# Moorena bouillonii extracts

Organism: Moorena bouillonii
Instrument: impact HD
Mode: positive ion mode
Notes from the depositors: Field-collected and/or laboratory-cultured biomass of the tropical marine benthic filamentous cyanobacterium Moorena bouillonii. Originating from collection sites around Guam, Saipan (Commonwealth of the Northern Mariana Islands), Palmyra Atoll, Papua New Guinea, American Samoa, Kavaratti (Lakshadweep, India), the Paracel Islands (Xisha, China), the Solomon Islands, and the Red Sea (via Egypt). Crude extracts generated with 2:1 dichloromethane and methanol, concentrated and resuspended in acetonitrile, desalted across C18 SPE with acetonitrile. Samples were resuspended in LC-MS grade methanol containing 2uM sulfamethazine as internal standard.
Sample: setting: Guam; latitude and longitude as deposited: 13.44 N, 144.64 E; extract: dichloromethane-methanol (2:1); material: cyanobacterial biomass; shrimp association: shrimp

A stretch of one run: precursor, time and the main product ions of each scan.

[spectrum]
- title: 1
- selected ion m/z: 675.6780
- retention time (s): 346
m/z | Intensität
256.250 | 16.0
257.254 | 2.9
338.333 | 100.0
339.336 | 25.7
340.340 | 2.8

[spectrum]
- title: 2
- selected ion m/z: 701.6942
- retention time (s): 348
m/z | Intensität
256.250 | 14.7
338.333 | 98.6
339.336 | 24.4
364.350 | 100.0
365.353 | 28.5
366.357 | 3.7
384.319 | 21.0
385.322 | 6.4
401.347 | 10.5
665.599 | 5.8

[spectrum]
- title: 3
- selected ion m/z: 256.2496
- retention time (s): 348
m/z | Intensität
88.046 | 9.8
95.056 | 3.4
102.061 | 14.0
116.081 | 5.7
130.098 | 3.4
131.059 | 3.1
144.116 | 3.7
172.148 | 3.5
212.222 | 5.1
256.250 | 100.0

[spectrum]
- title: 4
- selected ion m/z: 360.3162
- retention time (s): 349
m/z | Intensität
83.054 | 86.3
95.056 | 53.5
97.071 | 65.2
107.057 | 48.1
114.064 | 52.6
121.075 | 48.0
135.092 | 51.5
149.109 | 46.5
247.228 | 59.8
282.266 | 100.0

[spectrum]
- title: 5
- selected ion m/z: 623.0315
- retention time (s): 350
m/z | Intensität
331.945 | 10.5
393.965 | 17.9
413.971 | 10.4
415.967 | 12.5
455.984 | 16.1
475.990 | 19.3
477.986 | 34.3
540.004 | 87.2
558.015 | 29.2
623.031 | 100.0

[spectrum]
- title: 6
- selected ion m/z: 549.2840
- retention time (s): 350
m/z | Intensität
434.242 | 1.8
435.249 | 5.3
447.214 | 4.0
448.219 | 1.7
517.257 | 1.9
520.245 | 2.7
521.290 | 10.3
522.293 | 3.5
547.269 | 25.9
549.284 | 100.0

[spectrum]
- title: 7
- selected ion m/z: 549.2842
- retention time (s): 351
m/z | Intensität
435.250 | 5.5
447.213 | 4.6
448.215 | 2.0
516.251 | 1.7
517.255 | 2.3
520.245 | 2.4
521.288 | 10.9
522.292 | 4.0
547.268 | 24.5
549.284 | 100.0

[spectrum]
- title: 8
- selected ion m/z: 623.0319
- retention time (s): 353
m/z | Intensität
393.963 | 18.7
413.971 | 11.8
415.966 | 12.5
455.983 | 15.1
475.989 | 19.2
477.986 | 31.7
540.004 | 87.6
541.009 | 10.3
558.016 | 28.8
623.031 | 100.0

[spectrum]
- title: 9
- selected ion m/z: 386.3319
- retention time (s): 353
m/z | Intensität
81.037 | 4.6
83.054 | 4.2
105.041 | 13.8
135.092 | 4.3
149.000 | 24.1
201.147 | 4.1
306.271 | 7.1
350.294 | 3.6
384.317 | 9.9
386.332 | 100.0

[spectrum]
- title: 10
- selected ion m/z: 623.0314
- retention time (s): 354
m/z | Intensität
312.316 | 11.6
393.965 | 21.7
413.971 | 12.0
415.967 | 13.1
455.984 | 16.4
475.990 | 17.8
477.985 | 36.3
540.004 | 92.5
558.015 | 27.7
623.032 | 100.0

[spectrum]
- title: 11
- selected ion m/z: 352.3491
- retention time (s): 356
m/z | Intensität
88.044 | 2.4
102.063 | 2.0
270.266 | 100.0
271.270 | 18.1
352.349 | 25.2

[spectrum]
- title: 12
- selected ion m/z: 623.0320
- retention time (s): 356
m/z | Intensität
312.316 | 49.9
313.319 | 12.3
393.963 | 17.7
413.971 | 11.9
455.983 | 16.1
475.990 | 18.6
477.985 | 31.8
540.004 | 86.7
558.015 | 27.4
623.032 | 100.0

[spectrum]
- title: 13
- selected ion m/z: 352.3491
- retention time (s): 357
m/z | Intensität
102.063 | 2.6
270.266 | 100.0
271.270 | 16.7
352.349 | 23.2

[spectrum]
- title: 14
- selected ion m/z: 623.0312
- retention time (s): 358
m/z | Intensität
312.316 | 100.0
313.320 | 21.8
393.964 | 10.9
415.967 | 6.9
455.982 | 9.1
475.990 | 11.3
477.985 | 20.4
540.004 | 54.0
558.015 | 17.0
623.031 | 65.8

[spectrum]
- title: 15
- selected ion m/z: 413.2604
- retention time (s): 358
m/z | Intensität
105.041 | 100.0
109.073 | 10.9
124.050 | 8.9
133.077 | 11.3
188.999 | 8.9
301.129 | 22.4
308.283 | 36.4
320.286 | 16.2
384.356 | 16.9
413.261 | 43.1

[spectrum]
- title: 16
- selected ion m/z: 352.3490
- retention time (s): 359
m/z | Intensität
88.045 | 2.0
102.062 | 2.5
270.266 | 100.0
271.270 | 17.1
352.349 | 23.2

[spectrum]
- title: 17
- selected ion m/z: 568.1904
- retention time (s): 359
m/z | Intensität
223.047 | 39.3
225.027 | 26.8
237.064 | 100.0
238.065 | 23.6
281.039 | 29.7
284.997 | 31.6
299.051 | 86.2
300.051 | 24.0
355.061 | 61.5
356.062 | 21.5

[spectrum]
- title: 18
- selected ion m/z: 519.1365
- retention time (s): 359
m/z | Intensität
147.042 | 14.3
149.021 | 31.4
167.034 | 30.8
225.026 | 12.2
281.039 | 29.6
299.050 | 100.0
300.051 | 26.2
301.048 | 13.0
344.968 | 25.5
516.474 | 22.5

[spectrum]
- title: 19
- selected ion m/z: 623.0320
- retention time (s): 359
m/z | Intensität
312.316 | 48.8
393.964 | 17.3
413.972 | 11.0
415.966 | 12.1
455.983 | 15.9
475.990 | 17.6
477.985 | 30.2
540.004 | 83.5
558.015 | 26.6
623.032 | 100.0

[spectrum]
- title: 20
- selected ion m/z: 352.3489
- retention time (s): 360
m/z | Intensität
88.045 | 2.2
102.062 | 2.2
270.266 | 100.0
271.270 | 17.2
352.349 | 24.6

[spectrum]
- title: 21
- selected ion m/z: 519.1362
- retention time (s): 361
m/z | Intensität
147.042 | 12.4
149.022 | 32.3
167.034 | 29.5
239.080 | 9.9
281.039 | 33.7
299.051 | 100.0
300.052 | 26.8
301.048 | 14.3
344.967 | 22.3
516.473 | 18.5

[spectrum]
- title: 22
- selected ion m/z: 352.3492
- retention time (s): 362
m/z | Intensität
88.044 | 2.4
102.062 | 2.4
270.266 | 100.0
271.270 | 17.3
352.349 | 22.2

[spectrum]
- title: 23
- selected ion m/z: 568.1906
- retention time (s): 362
m/z | Intensität
223.047 | 35.5
225.028 | 27.3
237.064 | 100.0
238.065 | 25.5
281.039 | 30.1
284.998 | 34.3
299.050 | 83.0
300.051 | 27.1
355.062 | 60.7
356.061 | 24.9

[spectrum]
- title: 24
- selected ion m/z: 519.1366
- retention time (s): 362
m/z | Intensität
149.022 | 34.0
167.034 | 28.3
225.027 | 12.6
281.039 | 30.8
299.050 | 100.0
300.050 | 24.9
301.047 | 14.1
344.967 | 20.6
516.474 | 94.9
517.476 | 52.1

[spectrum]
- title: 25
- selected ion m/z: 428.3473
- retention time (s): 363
m/z | Intensität
105.041 | 61.7
106.045 | 4.5
109.073 | 4.0
111.016 | 8.0
148.052 | 10.9
214.105 | 6.1
410.335 | 10.0
411.340 | 3.5
412.352 | 5.6
428.347 | 100.0

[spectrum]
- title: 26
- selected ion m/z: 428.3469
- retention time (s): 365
m/z | Intensität
105.041 | 100.0
106.044 | 7.4
109.074 | 5.9
111.016 | 6.3
130.039 | 7.4
148.052 | 40.3
214.106 | 5.8
410.336 | 9.9
412.350 | 21.3
428.347 | 94.8

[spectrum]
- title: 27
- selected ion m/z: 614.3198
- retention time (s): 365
m/z | Intensität
117.043 | 7.4
119.059 | 5.6
532.299 | 20.5
533.304 | 5.5
534.297 | 6.5
578.342 | 100.0
579.346 | 35.0
580.340 | 34.4
581.344 | 10.2
614.319 | 39.7

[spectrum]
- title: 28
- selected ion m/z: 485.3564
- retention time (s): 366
m/z | Intensität
105.042 | 4.4
201.035 | 2.6
364.312 | 6.1
423.315 | 2.3
428.315 | 5.1
482.457 | 8.5
483.340 | 3.7
483.381 | 2.5
483.461 | 5.8
485.356 | 100.0

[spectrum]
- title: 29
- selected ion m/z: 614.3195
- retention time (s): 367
m/z | Intensität
117.042 | 5.0
532.299 | 22.0
533.301 | 7.3
534.298 | 6.0
578.343 | 100.0
579.345 | 36.8
580.341 | 35.5
581.345 | 8.1
612.474 | 4.7
614.320 | 42.0

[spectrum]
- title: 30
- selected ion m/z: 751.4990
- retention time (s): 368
m/z | Intensität
311.248 | 3.9
495.290 | 62.4
496.292 | 16.2
497.296 | 4.1
512.310 | 2.4
748.472 | 2.0
748.543 | 1.5
749.496 | 2.5
749.553 | 2.0
751.499 | 100.0

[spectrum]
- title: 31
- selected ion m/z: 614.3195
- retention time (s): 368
m/z | Intensität
117.043 | 10.2
532.300 | 19.1
533.306 | 9.2
534.296 | 7.3
578.343 | 100.0
579.347 | 36.7
580.341 | 36.5
611.419 | 7.7
612.475 | 7.6
614.320 | 38.8

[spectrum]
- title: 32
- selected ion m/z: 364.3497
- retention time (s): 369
m/z | Intensität
83.054 | 14.7
114.065 | 11.8
165.957 | 32.4
166.964 | 23.0
170.133 | 12.0
199.947 | 83.8
282.267 | 66.4
284.021 | 23.4
284.282 | 26.6
364.350 | 100.0

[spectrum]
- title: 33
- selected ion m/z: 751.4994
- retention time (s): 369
m/z | Intensität
243.069 | 1.5
311.249 | 4.6
312.252 | 2.5
473.309 | 1.7
495.290 | 71.8
496.293 | 21.0
497.295 | 4.2
512.312 | 2.0
751.500 | 100.0

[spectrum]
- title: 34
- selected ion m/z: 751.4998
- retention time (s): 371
m/z | Intensität
237.207 | 1.6
243.070 | 1.6
311.247 | 5.2
312.252 | 2.0
495.290 | 71.1
496.294 | 18.1
497.298 | 3.6
751.499 | 100.0

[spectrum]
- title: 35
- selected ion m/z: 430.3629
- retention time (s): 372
m/z | Intensität
105.042 | 100.0
130.039 | 10.1
148.053 | 70.8
149.056 | 8.1
396.207 | 14.8
412.351 | 24.7
413.355 | 9.8
428.342 | 8.9
428.421 | 10.5
430.360 | 40.4

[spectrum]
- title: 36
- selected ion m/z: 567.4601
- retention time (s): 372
m/z | Intensität
95.056 | 9.2
109.073 | 9.3
121.075 | 8.3
135.092 | 7.8
237.206 | 11.7
311.247 | 100.0
312.250 | 18.3
564.476 | 42.5
565.480 | 23.6
567.455 | 15.0

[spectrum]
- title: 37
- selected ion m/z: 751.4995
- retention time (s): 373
m/z | Intensität
311.248 | 4.9
312.253 | 2.0
495.290 | 72.9
496.293 | 20.4
497.295 | 4.2
751.499 | 100.0

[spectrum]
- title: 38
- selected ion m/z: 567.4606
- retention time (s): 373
m/z | Intensität
95.056 | 9.6
109.073 | 11.8
123.090 | 7.9
135.091 | 7.3
237.206 | 10.9
311.248 | 100.0
312.251 | 21.1
564.477 | 28.2
565.479 | 15.8
567.458 | 9.5

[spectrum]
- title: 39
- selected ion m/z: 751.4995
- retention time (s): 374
m/z | Intensität
237.206 | 1.6
243.069 | 1.9
311.248 | 5.5
312.251 | 2.0
495.290 | 74.7
496.293 | 20.0
497.295 | 3.3
751.499 | 100.0

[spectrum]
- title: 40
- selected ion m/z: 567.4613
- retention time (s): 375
m/z | Intensität
95.056 | 8.9
109.073 | 9.4
121.075 | 7.4
123.090 | 8.2
135.092 | 8.6
237.206 | 14.1
311.248 | 100.0
312.251 | 22.5
564.478 | 50.3
565.481 | 32.2

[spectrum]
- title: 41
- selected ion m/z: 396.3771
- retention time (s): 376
m/z | Intensität
83.053 | 13.6
95.055 | 12.3
97.072 | 15.7
109.073 | 11.8
111.016 | 14.1
182.134 | 11.0
378.366 | 100.0
379.369 | 26.9
394.361 | 74.0
396.376 | 28.7

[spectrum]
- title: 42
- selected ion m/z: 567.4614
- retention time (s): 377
m/z | Intensität
95.056 | 10.3
109.074 | 10.5
123.091 | 7.2
135.092 | 7.3
237.207 | 15.4
311.248 | 100.0
312.251 | 24.1
564.476 | 42.0
565.478 | 23.7
567.462 | 8.9

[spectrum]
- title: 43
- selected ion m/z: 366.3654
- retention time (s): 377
m/z | Intensität
88.045 | 2.3
102.062 | 2.4
199.947 | 4.3
284.283 | 100.0
285.286 | 17.6
366.365 | 25.0

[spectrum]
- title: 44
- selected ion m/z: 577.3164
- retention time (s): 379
m/z | Intensität
435.250 | 2.4
447.214 | 2.1
507.273 | 5.8
508.276 | 2.3
534.261 | 2.8
535.269 | 59.5
536.272 | 23.6
537.275 | 4.5
549.320 | 2.7
577.317 | 100.0

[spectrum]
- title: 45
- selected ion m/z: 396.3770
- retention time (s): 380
m/z | Intensität
83.054 | 9.2
95.056 | 10.2
97.072 | 14.5
109.073 | 11.3
123.090 | 11.5
182.134 | 10.8
378.366 | 100.0
379.369 | 24.3
394.361 | 35.2
396.377 | 22.0

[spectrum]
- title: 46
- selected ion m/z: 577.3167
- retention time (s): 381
m/z | Intensität
435.249 | 2.2
447.214 | 2.2
507.273 | 6.1
508.276 | 2.3
534.260 | 2.6
535.269 | 60.6
536.272 | 23.8
537.275 | 4.3
549.322 | 2.5
577.317 | 100.0

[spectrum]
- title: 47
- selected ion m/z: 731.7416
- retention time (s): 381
m/z | Intensität
284.283 | 11.5
285.286 | 2.2
366.366 | 100.0
367.369 | 28.6
368.372 | 3.3

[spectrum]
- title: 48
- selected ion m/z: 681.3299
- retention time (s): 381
m/z | Intensität
503.240 | 22.3
563.301 | 58.6
564.300 | 20.6
565.244 | 17.2
607.291 | 73.2
608.293 | 29.1
622.313 | 22.5
649.303 | 100.0
650.306 | 47.5
681.329 | 69.6

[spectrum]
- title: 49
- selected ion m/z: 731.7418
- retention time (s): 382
m/z | Intensität
284.283 | 14.7
285.287 | 2.7
366.366 | 100.0
367.369 | 34.3
368.372 | 4.0

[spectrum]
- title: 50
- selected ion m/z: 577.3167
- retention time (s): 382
m/z | Intensität
435.250 | 2.6
447.214 | 2.3
507.273 | 6.5
508.277 | 2.5
534.261 | 2.4
535.269 | 62.2
536.272 | 23.7
537.275 | 4.4
549.321 | 2.4
577.316 | 100.0

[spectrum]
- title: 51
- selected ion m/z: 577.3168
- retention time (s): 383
m/z | Intensität
435.250 | 2.7
447.214 | 2.6
507.273 | 7.0
508.276 | 2.8
534.261 | 2.5
535.269 | 65.7
536.272 | 25.4
537.275 | 4.5
549.321 | 2.6
577.316 | 100.0

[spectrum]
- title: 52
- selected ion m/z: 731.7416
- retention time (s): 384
m/z | Intensität
284.283 | 12.1
285.287 | 2.2
366.365 | 100.0
367.369 | 27.4
368.372 | 3.3

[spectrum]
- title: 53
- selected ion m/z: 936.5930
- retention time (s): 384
m/z | Intensität
164.085 | 87.5
264.110 | 46.3
500.334 | 39.4
501.339 | 12.3
528.330 | 74.2
529.333 | 21.7
655.432 | 100.0
656.435 | 42.7
782.535 | 74.3
783.538 | 38.1

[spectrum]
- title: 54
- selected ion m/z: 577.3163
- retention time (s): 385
m/z | Intensität
435.249 | 3.1
447.214 | 2.8
507.273 | 7.4
508.276 | 2.8
534.261 | 2.6
535.268 | 70.2
536.272 | 26.9
537.275 | 4.8
549.320 | 2.8
577.316 | 100.0

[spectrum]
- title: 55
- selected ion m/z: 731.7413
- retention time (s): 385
m/z | Intensität
284.283 | 11.8
285.286 | 2.3
366.365 | 100.0
367.369 | 28.9
368.372 | 3.3

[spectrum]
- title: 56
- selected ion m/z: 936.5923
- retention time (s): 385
m/z | Intensität
164.085 | 86.2
264.109 | 45.9
500.335 | 35.8
501.337 | 12.1
528.330 | 72.9
529.333 | 23.6
655.432 | 100.0
656.435 | 43.8
782.533 | 71.6
783.537 | 36.6

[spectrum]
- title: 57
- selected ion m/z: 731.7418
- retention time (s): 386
m/z | Intensität
284.283 | 14.5
285.286 | 2.7
366.366 | 100.0
367.369 | 30.2
368.372 | 3.5

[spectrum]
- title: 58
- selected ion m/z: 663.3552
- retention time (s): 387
m/z | Intensität
410.199 | 5.0
535.269 | 25.4
536.271 | 10.9
575.302 | 13.3
576.305 | 6.6
577.317 | 63.2
578.320 | 27.8
621.305 | 13.5
622.310 | 5.6
663.354 | 100.0

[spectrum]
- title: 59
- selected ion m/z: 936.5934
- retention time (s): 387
m/z | Intensität
164.086 | 99.0
264.110 | 51.4
500.336 | 34.4
528.330 | 74.1
529.332 | 23.5
577.315 | 38.0
655.429 | 100.0
656.435 | 39.0
782.534 | 62.5
783.540 | 37.1

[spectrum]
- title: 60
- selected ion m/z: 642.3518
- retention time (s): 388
m/z | Intensität
237.064 | 6.5
299.050 | 5.3
355.061 | 8.6
532.300 | 9.1
560.331 | 11.0
606.374 | 100.0
607.376 | 38.3
608.373 | 38.9
609.373 | 10.8
642.350 | 50.9

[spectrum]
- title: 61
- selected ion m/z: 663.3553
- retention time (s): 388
m/z | Intensität
410.201 | 8.3
535.268 | 29.3
536.272 | 9.1
575.300 | 12.7
577.316 | 66.2
578.320 | 28.7
621.308 | 13.4
628.356 | 9.4
661.497 | 5.8
663.355 | 100.0

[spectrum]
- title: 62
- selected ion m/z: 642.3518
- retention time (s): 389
m/z | Intensität
237.064 | 10.2
299.051 | 6.5
355.061 | 13.4
532.300 | 11.0
560.331 | 12.1
606.374 | 100.0
607.378 | 39.2
608.374 | 36.0
609.375 | 10.0
642.351 | 50.3

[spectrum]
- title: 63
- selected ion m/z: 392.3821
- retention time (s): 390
m/z | Intensität
83.054 | 6.0
95.055 | 4.7
97.072 | 8.3
121.075 | 5.2
135.092 | 8.8
149.110 | 4.5
275.261 | 5.7
310.300 | 10.5
312.314 | 6.3
392.382 | 100.0

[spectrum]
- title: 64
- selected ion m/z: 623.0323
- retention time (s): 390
m/z | Intensität
331.945 | 9.2
393.964 | 16.6
413.971 | 10.7
415.968 | 11.1
455.983 | 15.3
475.991 | 15.8
477.985 | 31.3
540.004 | 80.5
558.016 | 24.9
623.031 | 100.0

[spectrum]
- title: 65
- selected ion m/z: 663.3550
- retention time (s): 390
m/z | Intensität
535.269 | 30.0
536.274 | 10.8
575.302 | 18.7
576.303 | 7.1
577.317 | 67.0
578.320 | 32.1
621.305 | 9.9
628.356 | 12.4
660.590 | 6.4
663.354 | 100.0

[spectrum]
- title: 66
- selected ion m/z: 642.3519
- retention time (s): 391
m/z | Intensität
237.064 | 17.9
299.051 | 9.8
355.062 | 20.9
532.300 | 15.5
560.332 | 8.8
606.374 | 100.0
607.377 | 40.3
608.373 | 35.4
609.376 | 10.3
642.351 | 49.1

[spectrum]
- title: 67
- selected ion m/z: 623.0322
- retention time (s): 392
m/z | Intensität
393.964 | 18.1
413.971 | 10.3
415.966 | 10.8
455.982 | 15.8
475.990 | 18.6
477.986 | 29.7
540.003 | 83.6
541.007 | 8.4
558.015 | 26.3
623.032 | 100.0

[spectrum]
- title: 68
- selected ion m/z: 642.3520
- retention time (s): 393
m/z | Intensität
237.064 | 40.8
284.999 | 17.7
299.051 | 25.4
355.062 | 48.8
356.062 | 16.8
532.300 | 16.2
606.374 | 100.0
607.378 | 38.8
608.373 | 39.3
642.351 | 50.2

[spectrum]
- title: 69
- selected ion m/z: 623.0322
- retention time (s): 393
m/z | Intensität
393.964 | 16.4
413.971 | 11.6
415.968 | 10.5
455.983 | 14.3
475.990 | 16.6
477.986 | 28.5
540.004 | 81.8
541.006 | 8.5
558.015 | 25.7
623.032 | 100.0

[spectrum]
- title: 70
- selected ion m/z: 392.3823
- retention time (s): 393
m/z | Intensität
83.053 | 8.9
95.055 | 6.3
114.064 | 6.0
121.075 | 6.4
135.092 | 6.8
268.168 | 17.4
310.299 | 12.7
312.316 | 71.9
313.320 | 8.2
392.381 | 100.0

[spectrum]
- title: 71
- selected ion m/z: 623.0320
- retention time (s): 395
m/z | Intensität
331.945 | 10.3
393.964 | 16.7
413.971 | 11.2
415.968 | 11.9
455.984 | 15.5
475.989 | 16.1
477.985 | 31.7
540.004 | 81.3
558.016 | 25.2
623.032 | 100.0

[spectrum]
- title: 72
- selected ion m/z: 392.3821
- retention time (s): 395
m/z | Intensität
83.054 | 10.6
97.072 | 10.0
121.075 | 8.7
134.072 | 10.3
268.170 | 38.1
269.173 | 8.7
310.299 | 11.8
312.316 | 95.4
313.319 | 11.5
392.382 | 100.0

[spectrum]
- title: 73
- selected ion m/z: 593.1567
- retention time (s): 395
m/z | Intensität
149.022 | 19.4
221.068 | 18.5
239.080 | 38.0
266.986 | 23.4
284.998 | 81.4
285.999 | 19.6
299.051 | 54.5
355.062 | 100.0
356.062 | 34.4
357.060 | 19.4

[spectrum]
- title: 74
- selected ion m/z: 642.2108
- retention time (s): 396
m/z | Intensität
223.047 | 21.6
237.064 | 74.7
238.065 | 16.5
284.998 | 36.3
299.051 | 47.3
355.061 | 100.0
356.062 | 37.8
357.059 | 21.2
359.020 | 26.1
371.094 | 16.8

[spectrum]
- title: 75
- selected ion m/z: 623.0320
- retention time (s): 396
m/z | Intensität
393.964 | 17.0
413.972 | 9.7
415.967 | 11.4
455.984 | 14.3
475.990 | 16.5
477.987 | 30.8
540.005 | 80.6
541.006 | 9.9
558.015 | 26.3
623.031 | 100.0

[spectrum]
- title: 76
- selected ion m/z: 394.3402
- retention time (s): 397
m/z | Intensität
134.072 | 11.4
135.076 | 1.2
268.169 | 1.9
312.316 | 3.3
313.319 | 0.7
322.243 | 1.6
323.251 | 2.7
324.255 | 0.8
392.382 | 1.2
394.340 | 100.0

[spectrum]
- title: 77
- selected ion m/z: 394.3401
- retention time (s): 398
m/z | Intensität
134.072 | 14.1
135.075 | 1.5
268.169 | 0.7
312.316 | 2.1
322.243 | 2.1
323.251 | 3.3
324.254 | 0.7
394.340 | 100.0

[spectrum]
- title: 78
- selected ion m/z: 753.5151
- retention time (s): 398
m/z | Intensität
311.247 | 8.0
312.250 | 1.8
495.290 | 57.9
496.293 | 16.5
497.303 | 9.8
498.309 | 1.9
749.524 | 2.4
750.523 | 22.0
751.527 | 7.5
753.515 | 100.0

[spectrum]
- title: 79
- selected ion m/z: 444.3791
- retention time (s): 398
m/z | Intensität
107.021 | 17.9
112.085 | 8.8
256.250 | 100.0
257.253 | 20.5
338.333 | 76.1
339.336 | 18.7
442.435 | 2.6
444.377 | 8.7

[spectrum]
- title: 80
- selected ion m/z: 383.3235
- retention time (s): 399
m/z | Intensität
69.036 | 6.6
97.035 | 29.2
109.037 | 31.8
111.089 | 5.9
298.299 | 100.0
299.303 | 74.2
380.382 | 12.4
381.307 | 24.6
381.385 | 18.2
383.322 | 21.6

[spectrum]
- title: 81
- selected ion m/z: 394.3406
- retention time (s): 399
m/z | Intensität
134.072 | 15.0
135.075 | 1.4
322.243 | 2.1
323.251 | 3.2
324.254 | 0.8
394.341 | 100.0

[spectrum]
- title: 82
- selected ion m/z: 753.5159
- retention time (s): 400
m/z | Intensität
237.207 | 1.2
311.247 | 13.6
312.251 | 3.0
495.290 | 56.9
496.293 | 14.0
497.304 | 11.1
498.305 | 2.2
750.524 | 8.8
751.521 | 3.1
753.514 | 100.0

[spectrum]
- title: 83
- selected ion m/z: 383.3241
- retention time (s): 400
m/z | Intensität
97.035 | 34.5
109.037 | 45.5
111.089 | 12.2
298.299 | 100.0
299.303 | 63.7
300.306 | 9.1
380.381 | 17.8
381.307 | 26.3
381.384 | 20.8
383.324 | 22.5

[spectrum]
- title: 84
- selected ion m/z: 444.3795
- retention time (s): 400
m/z | Intensität
107.021 | 21.8
112.085 | 9.1
149.001 | 2.5
256.249 | 100.0
257.252 | 16.6
338.332 | 76.8
339.336 | 20.3
383.322 | 2.8
442.434 | 4.8
444.379 | 11.6

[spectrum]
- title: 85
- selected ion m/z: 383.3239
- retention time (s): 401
m/z | Intensität
69.036 | 19.1
97.035 | 72.0
109.037 | 76.6
111.089 | 21.7
298.299 | 100.0
299.303 | 81.3
380.382 | 14.2
381.309 | 15.3
381.385 | 28.6
383.322 | 39.0

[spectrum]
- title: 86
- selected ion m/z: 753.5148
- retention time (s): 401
m/z | Intensität
311.248 | 28.3
312.251 | 3.4
394.343 | 2.1
495.290 | 41.0
496.294 | 11.1
497.305 | 25.4
498.311 | 7.0
750.524 | 8.9
751.526 | 3.6
753.515 | 100.0

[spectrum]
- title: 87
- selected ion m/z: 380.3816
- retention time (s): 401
m/z | Intensität
69.036 | 2.9
97.035 | 12.5
102.063 | 2.9
109.037 | 17.9
111.089 | 4.0
123.054 | 2.6
298.299 | 100.0
299.303 | 24.7
378.363 | 4.2
380.381 | 30.5

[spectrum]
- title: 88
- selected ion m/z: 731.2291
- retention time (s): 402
m/z | Intensität
311.248 | 100.0
312.251 | 23.6
313.263 | 56.0
651.198 | 27.7
653.196 | 28.9
679.192 | 16.8
711.219 | 70.3
712.223 | 30.3
713.218 | 69.8
714.220 | 28.9

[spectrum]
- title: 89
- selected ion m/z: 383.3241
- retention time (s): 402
m/z | Intensität
69.036 | 19.1
97.035 | 71.7
109.037 | 100.0
111.089 | 28.6
123.054 | 10.9
298.299 | 69.3
299.302 | 50.7
380.382 | 13.0
381.384 | 9.5
383.323 | 36.3

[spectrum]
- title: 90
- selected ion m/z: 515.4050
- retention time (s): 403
m/z | Intensität
193.101 | 100.0
194.105 | 10.9
237.094 | 17.9
238.097 | 2.1

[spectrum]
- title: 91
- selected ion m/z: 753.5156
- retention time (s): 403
m/z | Intensität
237.207 | 2.7
311.247 | 60.3
312.252 | 10.1
495.289 | 56.0
496.294 | 15.1
497.303 | 14.1
498.308 | 4.3
750.525 | 6.4
751.523 | 3.4
753.515 | 100.0

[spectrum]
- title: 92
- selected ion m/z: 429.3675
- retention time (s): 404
m/z | Intensität
149.073 | 10.6
163.090 | 18.2
165.070 | 100.0
166.073 | 10.3
175.090 | 6.8
177.071 | 16.3
191.088 | 17.9
205.105 | 19.6
219.121 | 9.6
429.366 | 13.1

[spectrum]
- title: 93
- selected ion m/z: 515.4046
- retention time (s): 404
m/z | Intensität
193.101 | 100.0
194.104 | 10.1
237.095 | 15.6
238.097 | 2.2

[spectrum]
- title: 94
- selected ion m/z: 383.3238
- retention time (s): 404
m/z | Intensität
69.036 | 14.6
97.036 | 43.2
109.037 | 68.1
111.089 | 19.3
123.054 | 7.4
298.299 | 100.0
299.303 | 68.3
380.382 | 13.8
381.384 | 20.0
383.324 | 24.9

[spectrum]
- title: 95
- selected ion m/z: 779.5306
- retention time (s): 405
m/z | Intensität
223.048 | 2.9
299.052 | 3.6
311.247 | 4.7
355.062 | 7.1
356.060 | 2.7
357.059 | 2.6
495.290 | 59.6
496.294 | 18.1
497.296 | 3.2
779.531 | 100.0

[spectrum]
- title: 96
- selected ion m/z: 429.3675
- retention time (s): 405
m/z | Intensität
149.073 | 12.5
163.090 | 19.3
165.070 | 100.0
166.073 | 10.8
175.091 | 6.9
177.071 | 18.7
191.088 | 16.6
205.104 | 15.9
219.121 | 8.9
429.367 | 12.3

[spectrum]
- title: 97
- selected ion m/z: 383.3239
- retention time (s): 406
m/z | Intensität
69.035 | 19.5
97.035 | 53.7
109.037 | 100.0
111.089 | 19.7
123.055 | 9.1
298.300 | 59.0
299.303 | 51.1
380.381 | 14.8
381.384 | 16.3
383.323 | 50.1

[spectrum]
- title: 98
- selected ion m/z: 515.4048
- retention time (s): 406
m/z | Intensität
193.101 | 100.0
194.105 | 12.9
237.094 | 13.8
515.404 | 3.3

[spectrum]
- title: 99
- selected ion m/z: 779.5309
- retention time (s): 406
m/z | Intensität
223.047 | 3.9
299.051 | 5.5
355.061 | 12.2
356.063 | 4.2
359.021 | 3.8
371.093 | 4.1
495.290 | 62.7
496.293 | 17.3
497.297 | 3.7
779.531 | 100.0

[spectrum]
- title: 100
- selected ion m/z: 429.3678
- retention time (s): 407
m/z | Intensität
149.073 | 12.4
163.090 | 18.5
165.070 | 100.0
166.073 | 10.2
175.092 | 6.3
177.071 | 18.3
191.087 | 17.0
205.105 | 15.8
219.121 | 8.8
429.366 | 11.2

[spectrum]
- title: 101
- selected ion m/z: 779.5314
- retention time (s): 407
m/z | Intensität
223.047 | 3.0
299.050 | 4.0
311.248 | 4.0
355.062 | 7.4
356.062 | 3.8
359.021 | 3.0
495.290 | 64.5
496.294 | 17.9
497.296 | 2.9
779.531 | 100.0

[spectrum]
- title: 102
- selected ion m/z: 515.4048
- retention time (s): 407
m/z | Intensität
105.041 | 9.3
109.073 | 4.1
193.102 | 100.0
194.104 | 11.5
235.079 | 15.1
237.095 | 11.7
512.400 | 5.0
512.445 | 4.5
512.478 | 6.8
513.392 | 12.0

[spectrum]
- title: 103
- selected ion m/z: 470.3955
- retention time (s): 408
m/z | Intensität
95.056 | 4.9
105.041 | 5.1
107.021 | 21.5
112.085 | 12.6
114.063 | 4.6
282.269 | 8.8
364.350 | 100.0
365.354 | 28.1
468.452 | 53.4
470.397 | 15.3

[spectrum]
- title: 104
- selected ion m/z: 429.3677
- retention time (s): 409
m/z | Intensität
149.073 | 11.3
163.090 | 17.8
165.070 | 100.0
166.073 | 10.4
175.091 | 6.2
177.071 | 17.3
191.088 | 14.6
205.105 | 14.4
219.121 | 7.1
429.368 | 12.0

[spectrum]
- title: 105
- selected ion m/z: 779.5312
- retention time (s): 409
m/z | Intensität
299.052 | 5.4
311.249 | 6.0
355.061 | 11.4
356.060 | 4.8
359.021 | 5.2
371.093 | 4.3
495.290 | 63.4
496.294 | 19.7
777.543 | 6.0
779.530 | 100.0

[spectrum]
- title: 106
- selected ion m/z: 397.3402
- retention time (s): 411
m/z | Intensität
97.035 | 13.5
109.036 | 16.6
134.072 | 19.9
173.076 | 8.1
183.098 | 6.7
241.145 | 6.6
364.315 | 24.8
394.341 | 57.0
395.342 | 100.0
397.336 | 15.9

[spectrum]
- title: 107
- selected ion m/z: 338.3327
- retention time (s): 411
m/z | Intensität
86.029 | 6.5
95.054 | 9.4
97.073 | 9.3
100.046 | 9.3
114.064 | 5.6
149.108 | 7.5
163.127 | 6.7
256.249 | 100.0
257.255 | 13.2
338.334 | 25.8

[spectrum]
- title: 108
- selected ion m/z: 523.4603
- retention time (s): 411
m/z | Intensität
96.038 | 5.0
105.041 | 3.0
152.108 | 6.6
185.088 | 4.6
200.112 | 8.0
232.105 | 10.4
241.154 | 3.9
255.171 | 2.9
521.481 | 16.4
523.459 | 100.0

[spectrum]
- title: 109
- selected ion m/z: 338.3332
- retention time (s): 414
m/z | Intensität
83.053 | 6.9
93.040 | 7.6
97.072 | 13.1
121.075 | 7.6
157.078 | 8.1
163.125 | 7.9
256.250 | 100.0
257.252 | 19.7
321.304 | 7.8
338.332 | 34.0

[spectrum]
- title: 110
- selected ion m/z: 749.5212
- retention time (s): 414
m/z | Intensität
117.043 | 3.4
311.250 | 3.0
469.156 | 1.9
495.290 | 24.1
496.294 | 5.3
497.297 | 1.5
746.568 | 2.9
747.446 | 1.9
747.543 | 6.7
749.520 | 100.0

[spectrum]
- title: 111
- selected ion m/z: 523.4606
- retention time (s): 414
m/z | Intensität
96.038 | 4.8
105.041 | 3.3
152.108 | 6.6
185.089 | 2.6
200.112 | 7.1
232.104 | 8.0
241.157 | 3.6
255.173 | 2.7
521.479 | 14.2
523.460 | 100.0

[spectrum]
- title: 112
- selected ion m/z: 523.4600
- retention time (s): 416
m/z | Intensität
96.039 | 4.2
105.041 | 2.9
152.108 | 5.7
185.087 | 3.8
200.111 | 7.5
232.104 | 5.9
241.154 | 5.3
255.171 | 4.9
521.480 | 13.7
523.460 | 100.0

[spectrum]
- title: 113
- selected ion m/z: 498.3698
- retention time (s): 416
m/z | Intensität
90.061 | 89.6
91.024 | 30.7
105.041 | 34.2
117.043 | 72.2
131.059 | 28.9
156.080 | 18.2
248.115 | 19.5
394.341 | 29.3
495.464 | 100.0
496.471 | 62.5

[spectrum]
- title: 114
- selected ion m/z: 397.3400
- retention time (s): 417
m/z | Intensität
83.054 | 7.2
97.035 | 23.3
109.037 | 27.3
312.315 | 100.0
313.319 | 50.9
364.314 | 14.8
394.398 | 19.0
395.340 | 9.3
395.401 | 19.4
397.338 | 15.7

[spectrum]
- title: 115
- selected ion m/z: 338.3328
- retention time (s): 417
m/z | Intensität
83.054 | 10.1
95.055 | 12.6
97.071 | 11.5
109.073 | 10.6
114.065 | 10.5
121.074 | 9.0
149.109 | 8.3
256.249 | 100.0
257.253 | 13.3
338.332 | 27.8

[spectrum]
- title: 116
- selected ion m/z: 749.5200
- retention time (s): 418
m/z | Intensität
117.044 | 3.1
311.250 | 4.4
495.289 | 23.1
496.297 | 6.2
497.297 | 2.8
687.517 | 4.0
746.543 | 6.3
747.433 | 3.0
747.546 | 11.5
749.521 | 100.0

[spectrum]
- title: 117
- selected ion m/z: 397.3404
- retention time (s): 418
m/z | Intensität
69.035 | 6.2
97.035 | 18.5
109.037 | 25.9
312.316 | 100.0
313.320 | 46.0
314.323 | 6.0
364.314 | 8.2
394.398 | 18.4
395.401 | 18.4
397.340 | 11.6

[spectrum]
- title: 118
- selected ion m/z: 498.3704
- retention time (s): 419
m/z | Intensität
90.061 | 100.0
91.024 | 36.1
105.040 | 36.5
117.042 | 49.7
131.061 | 32.3
164.084 | 31.5
221.098 | 15.5
248.115 | 46.0
495.465 | 74.2
496.477 | 51.1
